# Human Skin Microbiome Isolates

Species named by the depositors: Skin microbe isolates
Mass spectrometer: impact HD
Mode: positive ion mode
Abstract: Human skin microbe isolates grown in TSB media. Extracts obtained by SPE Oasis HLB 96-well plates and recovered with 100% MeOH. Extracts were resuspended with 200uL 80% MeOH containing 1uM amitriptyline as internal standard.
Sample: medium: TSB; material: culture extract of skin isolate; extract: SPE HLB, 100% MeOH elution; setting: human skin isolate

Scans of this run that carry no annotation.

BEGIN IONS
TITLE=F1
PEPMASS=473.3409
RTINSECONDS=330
109.076 45
251.035 55
307.101 86
473.340 999
END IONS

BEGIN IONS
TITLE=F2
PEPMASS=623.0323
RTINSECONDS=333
125.968 49
245.922 36
269.925 50
274.920 33
287.936 39
289.931 86
290.916 56
291.927 41
309.941 34
311.936 39
329.949 42
331.944 124
333.939 38
349.956 42
351.951 102
352.937 34
353.948 60
373.956 53
391.966 40
393.964 236
395.961 47
413.971 145
415.966 139
455.982 214
457.977 68
475.989 253
477.985 388
478.986 41
540.003 999
541.007 90
558.015 313
623.031 787
END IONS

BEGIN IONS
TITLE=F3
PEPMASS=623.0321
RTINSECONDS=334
125.969 41
269.925 56
287.937 45
289.932 68
290.916 53
291.928 41
311.937 36
329.950 47
331.944 115
333.940 49
351.952 97
353.947 47
373.957 36
393.963 231
395.957 41
413.970 143
415.966 139
455.982 206
457.978 67
475.989 216
477.985 407
478.981 44
540.004 999
541.006 92
558.015 333
623.031 836
END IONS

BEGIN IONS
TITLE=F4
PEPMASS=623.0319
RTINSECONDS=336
125.968 46
269.923 44
274.920 35
287.937 62
289.932 86
290.916 51
291.928 50
309.943 33
311.937 42
329.951 44
331.945 158
333.942 47
351.952 93
352.937 35
353.947 60
371.960 33
373.957 53
393.964 242
395.958 53
413.971 176
415.968 149
455.983 217
457.978 70
475.990 260
477.985 379
478.979 38
540.004 999
541.006 84
558.014 321
623.031 812
END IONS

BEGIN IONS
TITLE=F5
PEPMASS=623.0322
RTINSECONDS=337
125.968 55
269.924 57
287.936 54
289.932 76
290.916 50
291.927 51
311.938 39
329.950 39
331.944 155
333.940 43
351.951 94
353.948 47
373.956 52
391.968 42
393.964 261
395.959 48
413.971 165
415.966 132
455.983 222
457.978 66
475.990 212
477.986 401
540.004 999
541.007 94
558.015 340
623.032 848
END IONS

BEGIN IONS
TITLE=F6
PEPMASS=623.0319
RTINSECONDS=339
125.968 39
269.924 39
274.920 35
287.936 44
289.932 72
290.915 41
291.927 43
292.914 32
329.950 34
331.945 133
333.941 46
351.951 91
353.948 45
373.957 34
393.964 214
395.960 45
413.971 148
415.966 146
455.983 184
457.978 70
475.990 221
477.985 376
478.983 38
540.004 999
541.005 88
558.015 310
623.031 768
END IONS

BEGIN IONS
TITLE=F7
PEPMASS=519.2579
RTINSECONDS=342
251.033 55
307.099 67
308.103 15
363.162 109
519.260 999
END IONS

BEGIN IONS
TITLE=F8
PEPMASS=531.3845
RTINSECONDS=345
251.032 29
307.099 43
349.175 20
363.164 100
531.383 999
END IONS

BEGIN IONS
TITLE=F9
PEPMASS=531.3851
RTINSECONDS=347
307.099 159
363.163 228
419.225 61
531.384 999
END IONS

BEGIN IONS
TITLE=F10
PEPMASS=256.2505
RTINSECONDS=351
88.048 165
100.049 54
102.064 116
256.250 999
END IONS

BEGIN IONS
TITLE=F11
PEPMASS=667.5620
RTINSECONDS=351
109.077 50
115.062 999
116.046 97
133.075 77
135.096 47
159.059 138
165.145 50
283.254 301
311.286 235
312.288 67
333.279 104
351.292 363
352.280 307
353.278 133
363.164 64
367.295 46
369.305 371
370.313 96
622.025 75
667.562 313
END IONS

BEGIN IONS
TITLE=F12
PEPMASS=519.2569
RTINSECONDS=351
251.036 103
307.106 39
363.166 86
517.361 33
519.258 999
END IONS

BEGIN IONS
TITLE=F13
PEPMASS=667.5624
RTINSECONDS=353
115.062 999
116.046 225
116.066 115
133.073 98
141.045 52
159.056 58
197.110 62
237.210 129
283.250 243
309.276 59
311.284 333
333.280 106
351.292 461
352.287 469
353.300 72
367.288 59
369.304 355
370.304 151
387.311 67
667.564 528
END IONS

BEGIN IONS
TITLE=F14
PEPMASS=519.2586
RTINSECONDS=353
121.078 50
516.348 90
517.365 57
519.261 999
END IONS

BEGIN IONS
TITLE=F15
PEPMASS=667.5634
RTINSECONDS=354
70.037 73
95.059 42
115.062 999
116.048 170
123.056 42
133.075 87
141.045 93
159.057 101
254.241 51
255.227 38
283.251 282
284.253 80
311.284 216
312.288 45
333.280 92
349.274 37
351.292 366
352.276 293
353.279 74
367.286 39
369.302 343
370.309 95
667.562 420
END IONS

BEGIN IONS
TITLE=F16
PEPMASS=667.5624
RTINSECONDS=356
70.035 42
83.058 49
115.063 999
116.047 85
116.067 53
133.077 75
237.207 71
283.251 248
284.256 135
311.285 268
312.292 79
333.278 136
351.291 397
352.280 279
353.280 72
354.295 39
369.303 379
370.305 94
387.311 53
622.038 47
667.565 269
END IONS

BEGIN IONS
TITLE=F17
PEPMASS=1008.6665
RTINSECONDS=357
86.070 97
199.163 94
201.104 92
227.161 311
229.103 140
324.208 288
326.238 106
328.178 213
342.215 183
360.203 111
395.260 88
423.255 79
437.296 212
441.266 354
442.273 81
455.305 392
456.315 75
526.359 112
550.384 188
554.351 144
568.393 370
569.397 122
572.359 94
649.448 97
667.457 177
683.426 105
685.449 999
686.451 392
687.460 106
780.552 82
796.506 75
877.577 77
895.585 173
980.667 76
990.645 140
1008.667 694
END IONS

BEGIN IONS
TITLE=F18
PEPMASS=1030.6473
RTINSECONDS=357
1030.649 999
END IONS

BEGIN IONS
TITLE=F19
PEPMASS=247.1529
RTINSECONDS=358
83.034 43
98.033 106
107.035 59
120.056 91
124.064 999
148.066 234
154.054 300
165.094 77
END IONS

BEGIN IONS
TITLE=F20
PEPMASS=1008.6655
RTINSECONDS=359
86.069 140
199.166 149
227.160 231
228.164 74
229.104 196
245.171 158
324.206 249
326.236 138
328.177 205
342.195 170
342.217 217
343.285 79
360.204 86
395.263 77
437.295 318
438.297 94
441.271 325
442.268 112
455.307 339
509.335 70
532.370 74
550.377 156
554.350 191
568.397 302
569.407 94
667.455 222
683.427 77
684.421 93
685.454 999
686.452 215
687.456 87
764.486 111
895.585 119
909.606 87
981.667 81
1008.665 709
END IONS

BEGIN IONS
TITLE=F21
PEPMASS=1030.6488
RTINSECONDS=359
1030.649 999
END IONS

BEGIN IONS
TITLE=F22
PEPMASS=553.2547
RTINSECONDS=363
123.018 55
283.253 104
284.257 57
340.314 141
367.165 61
419.184 63
550.629 499
551.628 278
553.251 999
END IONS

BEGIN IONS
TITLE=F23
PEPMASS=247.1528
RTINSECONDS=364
83.033 71
98.035 60
107.036 42
120.057 160
124.063 999
138.056 40
148.067 327
154.052 106
165.094 60
206.121 55
END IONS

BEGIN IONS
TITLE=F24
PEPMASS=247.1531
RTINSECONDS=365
70.034 48
107.039 61
120.056 140
124.064 999
125.067 56
148.065 173
154.054 182
165.095 59
217.118 51
END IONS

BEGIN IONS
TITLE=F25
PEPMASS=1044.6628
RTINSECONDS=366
1044.666 999
END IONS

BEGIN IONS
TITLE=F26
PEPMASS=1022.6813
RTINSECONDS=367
86.069 124
199.164 162
201.105 134
227.159 342
229.102 144
245.174 150
296.184 87
326.234 161
328.178 263
338.225 282
342.194 190
356.234 212
360.204 164
441.265 635
442.271 109
451.313 272
459.277 95
469.322 462
470.330 92
554.354 154
554.410 91
564.401 169
582.410 468
583.415 137
663.462 88
667.444 102
681.481 159
682.479 96
685.450 999
686.456 383
687.451 102
697.440 115
909.600 125
910.598 95
1004.666 145
1022.680 784
END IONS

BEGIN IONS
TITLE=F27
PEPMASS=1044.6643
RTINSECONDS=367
800.482 7
1044.664 999
END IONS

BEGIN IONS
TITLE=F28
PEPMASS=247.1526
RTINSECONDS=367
107.035 94
120.056 210
121.061 40
124.064 999
125.067 61
135.066 45
148.066 210
154.053 100
165.095 98
END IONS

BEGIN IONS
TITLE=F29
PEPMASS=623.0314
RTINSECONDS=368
125.969 39
269.923 45
274.919 43
287.936 40
289.931 83
290.915 49
291.928 53
309.942 34
311.938 35
329.949 48
331.944 124
333.941 35
351.950 101
353.946 67
373.956 36
393.964 256
395.960 52
411.974 36
413.971 138
415.967 137
455.984 201
457.980 69
475.989 228
477.986 372
478.986 45
540.004 999
541.006 82
558.015 322
623.032 792
END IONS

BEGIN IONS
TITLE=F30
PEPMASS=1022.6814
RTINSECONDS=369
86.069 130
199.163 143
201.107 107
227.161 280
229.104 136
245.172 152
326.232 84
328.177 261
338.224 286
342.193 168
356.236 173
360.204 120
395.260 83
441.267 479
442.267 120
451.311 186
455.284 97
459.278 87
469.324 361
470.328 118
554.351 213
564.400 159
572.363 100
582.409 307
583.411 127
667.443 130
681.477 121
685.452 999
686.457 354
687.455 108
697.438 101
909.595 113
910.604 89
1004.670 114
1005.674 105
1022.683 809
END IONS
